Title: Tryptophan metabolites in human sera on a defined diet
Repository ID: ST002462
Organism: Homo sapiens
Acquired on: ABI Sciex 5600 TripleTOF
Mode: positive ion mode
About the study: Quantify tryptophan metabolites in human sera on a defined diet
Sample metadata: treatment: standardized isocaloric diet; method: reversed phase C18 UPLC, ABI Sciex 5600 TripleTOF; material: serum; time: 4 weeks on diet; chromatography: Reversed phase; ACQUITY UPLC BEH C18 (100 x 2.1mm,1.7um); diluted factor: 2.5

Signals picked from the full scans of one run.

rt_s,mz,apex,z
143,114.065,9.2e1,-
143,113.069,9.2e1,-
143,127.085,7.7e1,-
143,153.069,7.2e1,-
143,197.107,7.1e1,-
143,180.122,6.0e1,-
145,247.155,5.5e2,-
145,197.145,1.1e2,-
145,211.082,8.7e1,-
145,239.115,8.3e1,-
145,250.065,7.2e1,-
145,84.087,4.7e1,-
145,143.119,4.2e1,-
147,167.073,7.8e2,-
147,262.148,3.5e2,-
147,82.019,3.8e1,-
150,243.109,3.8e2,-
150,221.114,2.0e2,-
150,187.080,1.6e2,-
150,190.126,1.5e2,-
150,234.115,1.5e2,-
150,225.981,1.2e2,-
150,230.128,1.1e2,-
150,174.092,8.4e1,-
150,293.887,7.8e1,-
150,158.018,7.8e1,-
150,116.984,7.4e1,-
150,170.109,7.1e1,-
150,196.932,7.0e1,-
150,209.959,6.6e1,-
150,135.127,4.7e1,-
150,103.047,3.2e1,-
152,173.145,1.7e2,-
152,94.973,1.3e2,-
152,135.958,9.3e1,-
152,104.079,6.6e1,-
152,193.938,5.0e1,-
152,143.096,4.5e1,-
152,112.050,4.4e1,-
154,171.165,1.1e2,-
154,104.017,9.2e1,-
154,182.980,8.9e1,-
154,101.948,8.3e1,-
154,193.944,7.9e1,-
154,125.976,6.7e1,-
154,181.113,6.5e1,-
154,211.163,4.3e1,-
154,177.073,4.0e1,-
159,144.078,3.3e2,-
159,185.100,3.0e2,-
159,98.068,1.9e2,-
159,354.362,1.2e2,-
159,223.087,1.1e2,-
159,281.080,9.6e1,-
159,163.955,8.4e1,-
159,141.081,7.9e1,-
159,156.083,7.1e1,-
159,176.106,6.8e1,-
159,135.940,5.0e1,-
159,175.057,2.4e1,-
161,211.129,4.5e2,-
161,185.098,2.3e2,-
161,70.070,1.0e2,-
161,121.075,8.2e1,-
161,185.003,6.4e1,-
161,270.307,6.0e1,-
161,80.030,5.1e1,-
161,134.083,4.3e1,-
163,153.082,1.4e2,-
163,175.993,1.3e2,-
163,175.132,1.1e2,-
163,129.983,7.8e1,-
166,169.112,4.4e2,-
166,123.065,1.8e2,-
166,141.000,1.2e2,-
166,142.978,9.1e1,-
166,138.068,6.7e1,-
166,180.083,5.7e1,-
168,275.918,1.9e2,-
168,218.070,1.8e2,-
168,278.263,1.7e2,-
168,381.325,1.4e2,-
168,152.083,1.4e2,-
168,367.341,1.2e2,-
168,358.239,8.4e1,-
168,239.264,7.9e1,-
168,103.964,7.2e1,-
168,170.132,7.1e1,-
168,172.149,6.5e1,-
168,140.972,5.7e1,-
168,148.109,5.5e1,-
168,111.089,5.1e1,-
168,246.888,4.6e1,-
168,216.149,3.7e1,-
170,69.074,7.7e2,-
170,204.028,7.3e2,-
170,156.002,3.6e2,-
170,161.027,1.2e2,-
170,142.098,6.9e1,-
173,199.049,6.5e2,-
